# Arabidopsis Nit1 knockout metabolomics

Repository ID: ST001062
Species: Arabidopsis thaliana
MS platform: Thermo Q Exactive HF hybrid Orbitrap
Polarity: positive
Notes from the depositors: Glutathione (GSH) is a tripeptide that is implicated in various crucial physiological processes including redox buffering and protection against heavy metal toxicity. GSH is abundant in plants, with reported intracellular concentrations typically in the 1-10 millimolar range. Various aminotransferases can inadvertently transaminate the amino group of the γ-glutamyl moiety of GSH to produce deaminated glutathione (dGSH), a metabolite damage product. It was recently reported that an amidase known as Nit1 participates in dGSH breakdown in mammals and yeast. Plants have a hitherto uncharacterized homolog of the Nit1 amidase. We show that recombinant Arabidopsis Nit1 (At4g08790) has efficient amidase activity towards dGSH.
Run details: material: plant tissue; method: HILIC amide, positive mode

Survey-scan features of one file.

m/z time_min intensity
235.1114 6.64 9.7e5
373.1287 6.64 8.9e5
231.1341 6.64 8.7e5
198.0876 6.64 8.4e5
148.0606 6.64 8.3e5
714.2617 6.64 7.9e5
176.0742 6.65 2.9e6
161.0632 6.65 2.8e6
210.0612 6.65 2.5e6
386.1451 6.65 2.1e6
395.1917 6.65 1.8e6
153.0759 6.65 1.4e6
362.1088 6.65 1.3e6
552.2086 6.65 1.3e6
185.0447 6.65 1.2e6
130.0864 6.65 1.1e6
170.1178 6.65 1.1e6
132.0843 6.65 9.9e5
205.0346 6.65 8.3e5
148.0792 6.65 8.1e5
192.0506 6.65 7.6e5
145.1086 6.66 4.8e6
146.0603 6.66 2.5e6
440.2494 6.66 1.1e6
303.1454 6.66 8.4e5
352.1607 6.66 8.1e5
130.0501 6.66 3.5e6
431.0017 6.66 3.2e6
332.1344 6.66 2.7e6
265.1122 6.66 2.6e6
241.0822 6.66 2.5e6
118.0653 6.66 1.7e6
191.0851 6.66 1.5e6
471.1769 6.66 1.2e6
111.0918 6.66 1.1e6
328.1970 6.66 1.0e6
91.0291 6.66 9.3e5
162.0763 6.66 7.7e5
302.1496 6.67 8.7e5
424.2117 6.68 3.5e6
183.1495 6.68 2.6e6
84.0446 6.68 2.0e6
287.2082 6.68 1.9e6
100.1122 6.68 1.5e6
233.4516 6.68 8.9e5
224.9756 6.68 8.4e5
191.1432 6.68 7.9e5
100.0760 6.69 6.5e6
230.1526 6.69 3.4e6
457.3026 6.69 2.5e6
125.0710 6.69 1.2e6
251.1369 6.69 2.0e6
234.0199 6.70 9.2e5
433.1477 6.70 8.4e5
386.1451 6.70 8.3e5
384.1771 6.70 7.8e5
88.0759 6.71 6.7e6
95.0605 6.71 3.6e6
276.1382 6.71 3.5e6
339.1192 6.71 1.9e6
158.1178 6.71 1.0e6
92.0370 6.71 8.7e5
377.0753 6.71 8.4e5
129.1388 6.72 2.6e6
112.8959 6.72 1.5e6
144.0789 6.72 1.5e6
112.1122 6.72 1.1e6
343.0433 6.72 1.0e6
87.0919 6.72 1.0e6
366.1431 6.72 9.5e5
385.1069 6.72 1.3e6
181.0376 6.73 4.0e6
130.0501 6.73 2.2e6
204.2207 6.73 7.7e5
114.0916 6.74 6.7e6
88.0759 6.74 5.2e6
129.1388 6.74 2.7e6
328.1872 6.74 2.1e6
113.1075 6.74 9.4e5
321.0951 6.74 8.4e5
603.2040 6.74 8.2e5
205.0975 6.75 7.0e6
74.0966 6.75 3.1e6
188.0709 6.75 2.6e6
169.0740 6.75 2.5e6
132.1214 6.75 2.3e6
124.9228 6.75 2.1e6
243.0534 6.75 9.3e5
281.0094 6.75 8.1e5
72.0809 6.75 7.8e5
241.9984 6.76 6.2e6
506.2062 6.76 9.3e5
112.1122 6.76 8.9e5
103.0544 6.76 8.8e5
325.9598 6.76 8.4e5
409.9213 6.76 8.1e5
74.0966 6.77 2.4e6
273.0487 6.77 1.3e6
247.0582 6.77 1.2e6
156.0423 6.77 1.0e6
380.2185 6.78 1.6e6
418.1744 6.78 7.6e5
581.1641 6.79 8.1e5
137.0633 6.81 1.8e6
299.1163 6.81 1.6e6
123.9280 6.81 1.1e6
100.0758 6.82 4.2e6
163.0900 6.82 1.1e6
443.0956 6.85 1.5e6
422.1664 6.85 8.4e5
122.9299 6.87 1.5e6
182.0581 6.88 1.8e6
144.1021 6.88 1.4e6
86.0965 6.88 1.3e6
556.0151 6.89 5.6e6
208.0139 6.89 3.1e6
518.0593 6.89 2.5e6
242.0614 6.89 2.4e6
400.1462 6.89 2.1e6
238.0933 6.89 1.6e6
438.1023 6.89 1.5e6
639.9763 6.89 9.3e5
204.1056 6.90 8.2e5
123.9280 6.91 2.1e6
626.6934 6.91 3.0e6
307.0793 6.91 2.8e6
710.6550 6.91 2.1e6
207.8895 6.91 1.7e6
794.6164 6.91 1.2e6
240.0822 6.91 1.2e6
546.7285 6.91 1.1e6
462.7665 6.91 1.1e6
72.7102 6.91 1.0e6
878.5775 6.91 7.8e5
79.9898 6.92 1.4e6
294.8435 6.93 3.1e6
234.1258 6.94 1.6e6
201.0891 6.94 1.1e6
88.0758 6.94 2.5e6
184.0196 6.95 1.0e6
229.0663 6.96 2.0e6
354.1188 6.97 1.6e6
392.0747 6.97 9.3e5
306.0235 6.97 7.7e5
268.0675 6.97 9.4e5
84.0445 6.97 9.2e5
100.0758 6.98 5.4e6
88.0758 6.99 5.2e6
188.1106 6.99 1.7e6
113.1075 6.99 1.1e6
147.0476 7.00 1.5e6
100.0758 7.00 5.8e6
130.0864 7.00 3.4e6
164.0741 7.00 1.4e6
87.0918 7.00 8.7e5
188.0508 7.01 4.9e6
282.1780 7.02 2.6e6
126.1368 7.02 2.2e6
291.2344 7.02 2.2e6
128.1402 7.02 1.0e6
273.1214 7.02 8.6e5
74.0965 7.03 3.8e6
474.1614 7.03 1.2e6
321.0951 7.03 9.0e5
222.1968 7.04 1.7e6
217.1186 7.04 1.0e6
229.0663 7.04 8.7e5
279.1344 7.04 8.6e5
86.0965 7.04 2.3e6
261.1562 7.04 9.4e5
118.0655 7.05 1.5e6
208.0140 7.06 2.5e6
171.1130 7.06 1.0e6
133.1054 7.07 2.4e6
128.1463 7.07 1.6e6
441.1796 7.07 7.6e5
88.0758 7.08 5.7e6
74.0966 7.08 3.6e6
131.1293 7.08 1.2e6
332.1345 7.10 2.3e6
290.0641 7.10 9.6e5
194.1179 7.11 9.7e5
354.1189 7.12 3.5e6
392.0748 7.12 1.1e6
207.0654 7.13 8.1e5
321.0951 7.14 3.1e6
113.1074 7.14 8.9e5
88.0758 7.14 6.0e6
74.0966 7.14 3.8e6
131.1293 7.14 1.6e6
84.0446 7.14 9.8e5
87.0919 7.14 7.8e5
118.0653 7.15 1.4e6
129.1215 7.16 5.0e6
208.1812 7.16 4.4e6
307.0795 7.16 9.9e5
342.1414 7.17 2.3e6
380.0973 7.17 1.2e6
180.0882 7.17 9.2e5
396.1772 7.17 1.0e6
252.2074 7.18 2.5e6
325.1399 7.19 2.3e6
793.3300 7.19 1.2e6
323.0566 7.20 1.4e6
576.2295 7.21 1.3e6
386.1307 7.23 4.8e6
224.0776 7.23 3.7e6
335.0743 7.23 1.6e6
541.9996 7.23 1.5e6
256.2023 7.23 1.4e6
146.0814 7.23 1.2e6
483.1142 7.23 1.2e6
504.0436 7.23 1.1e6
303.1932 7.23 9.3e5
466.0877 7.23 9.0e5
74.0965 7.24 3.6e6
74.0602 7.24 8.8e5
282.1201 7.26 5.4e6
217.1185 7.26 2.3e6
88.0758 7.28 5.8e6
72.0809 7.28 5.7e6
176.0111 7.28 3.7e6
367.0829 7.28 7.7e5
158.0612 7.29 5.0e6
133.0320 7.29 4.2e6
522.2010 7.29 2.1e6
104.0530 7.29 1.3e6
73.0843 7.29 8.0e5
70.0653 7.30 4.8e6
118.0687 7.30 3.6e6
271.1513 7.30 2.7e6
137.0788 7.30 2.6e6
439.2194 7.30 2.3e6
137.0762 7.30 1.1e6
255.0979 7.31 6.6e6
305.1212 7.31 4.0e6
123.0555 7.31 2.7e6
250.1476 7.32 6.9e6
88.0759 7.32 5.6e6
146.0636 7.32 5.1e6
74.0966 7.32 3.7e6
288.1040 7.33 5.2e6
118.0653 7.33 1.5e6
443.0957 7.33 5.9e6
118.0864 7.33 4.3e6
427.1216 7.33 2.5e6
225.0760 7.34 1.3e6
309.0410 7.35 2.4e6
432.1871 7.35 1.7e6
409.1112 7.36 6.6e6
263.0532 7.36 3.8e6
244.2136 7.36 2.4e6
247.0792 7.37 1.4e6
543.1482 7.37 7.7e5
88.0759 7.37 5.9e6
246.1340 7.37 2.4e6
141.0660 7.38 5.1e6
181.0586 7.38 4.5e6
197.0326 7.38 3.8e6
260.0535 7.38 3.4e6
146.0636 7.39 5.7e6
74.0966 7.39 3.8e6
380.0779 7.40 2.5e6
123.0669 7.40 2.1e6
160.0970 7.40 8.1e5
212.1761 7.41 4.5e6
413.0487 7.41 4.3e6
375.0927 7.41 4.2e6
397.0747 7.41 2.4e6
284.0899 7.41 2.4e6
198.0975 7.41 1.9e6
268.1160 7.41 1.3e6
364.1040 7.41 1.2e6
248.0323 7.41 1.0e6
85.0286 7.41 1.0e6
127.0392 7.41 9.8e5
194.1179 7.41 8.8e5
379.0828 7.41 8.4e5
253.0589 7.42 3.5e6
237.0848 7.42 1.7e6
498.2188 7.42 8.9e5
244.0796 7.43 2.0e6
405.1164 7.43 1.3e6
215.1025 7.43 9.3e5
175.1192 7.43 8.9e5
321.0951 7.43 6.1e6
305.1212 7.43 3.0e6
350.0866 7.43 2.2e6
359.0857 7.43 1.8e6
221.0310 7.43 1.2e6
74.0602 7.43 1.1e6
130.0501 7.45 1.3e6
145.0498 7.45 1.3e6
184.0584 7.45 1.2e6
200.0324 7.45 1.1e6
220.0302 7.45 6.4e6
180.0869 7.45 4.2e6
74.0966 7.45 3.8e6
201.1714 7.45 2.5e6
249.0374 7.45 2.0e6
72.0446 7.45 1.9e6
124.0872 7.45 1.5e6
356.1570 7.45 1.0e6
383.1167 7.45 8.1e5
214.0751 7.46 2.3e6
252.0306 7.46 1.5e6
274.0126 7.46 1.5e6
134.0814 7.46 1.2e6
236.0566 7.46 9.7e5
233.0635 7.47 1.7e6
397.1659 7.47 9.5e5
394.2013 7.47 8.0e5
100.0759 7.49 5.2e6
74.0966 7.49 3.9e6
349.0901 7.49 1.2e6
217.0509 7.50 6.7e6
333.1161 7.50 8.4e5
512.0100 7.51 1.4e6
339.0484 7.51 1.4e6
537.2064 7.51 1.3e6
553.1803 7.51 1.3e6
147.0896 7.51 1.2e6
527.9837 7.51 1.1e6
323.0741 7.51 1.1e6
410.0710 7.52 1.9e6
328.1396 7.52 1.8e6
314.1814 7.52 1.4e6
286.1501 7.52 1.4e6
245.1499 7.52 1.4e6
342.1765 7.52 1.2e6
314.1450 7.52 1.0e6
139.0391 7.52 8.5e5
188.1284 7.52 7.7e5
452.0720 7.52 7.1e6
490.0280 7.52 4.1e6
142.0688 7.52 2.7e6
353.1713 7.52 2.6e6
497.1299 7.52 2.0e6
474.0540 7.52 1.9e6
394.0970 7.52 1.5e6
158.0814 7.52 1.4e6
149.0633 7.52 1.3e6
219.1342 7.52 1.3e6
346.1503 7.52 1.3e6
96.0809 7.52 1.1e6
284.0625 7.52 9.7e5
97.0888 7.52 8.5e5
339.0935 7.52 8.3e5
299.0558 7.53 3.7e6
102.0552 7.53 1.3e6
120.0657 7.53 9.7e5
192.0514 7.53 8.8e5
100.0759 7.54 5.2e6
133.1166 7.55 4.6e6
182.0817 7.55 1.5e6
399.0695 7.55 1.0e6
133.1104 7.55 9.6e5
89.1075 7.55 7.9e5
72.0809 7.55 3.0e6
70.0653 7.55 2.5e6
383.0954 7.55 2.3e6
146.1653 7.55 1.8e6
250.0149 7.55 1.3e6
321.0376 7.55 1.3e6
160.0793 7.56 5.0e6
233.0636 7.56 4.9e6
74.0966 7.56 4.0e6
236.1318 7.56 2.6e6
319.1004 7.56 2.5e6
258.1139 7.56 2.0e6
203.2233 7.56 1.7e6
496.0360 7.56 1.5e6
333.1164 7.56 1.0e6
154.0952 7.57 4.1e6
497.9942 7.57 2.8e6
64.0160 7.58 5.3e6
70.0653 7.59 6.1e6
162.0504 7.59 3.6e6
158.9643 7.59 3.0e6
87.0442 7.59 2.0e6
228.0223 7.59 9.7e5
294.9394 7.59 8.0e5
296.0098 7.59 7.7e5
362.0708 7.59 6.5e6
550.0079 7.59 5.0e6
236.0719 7.59 3.8e6
256.0230 7.59 3.1e6
184.0406 7.59 2.1e6
114.0374 7.59 1.9e6
242.9857 7.59 1.6e6
348.0552 7.59 1.5e6
617.9949 7.59 1.4e6
200.9750 7.59 1.0e6
117.0678 7.59 8.6e5
225.0349 7.60 1.6e6
200.0180 7.60 1.2e6
148.0427 7.60 9.9e5
271.0405 7.60 7.9e5
136.0792 7.61 7.9e5
64.0161 7.61 6.3e6
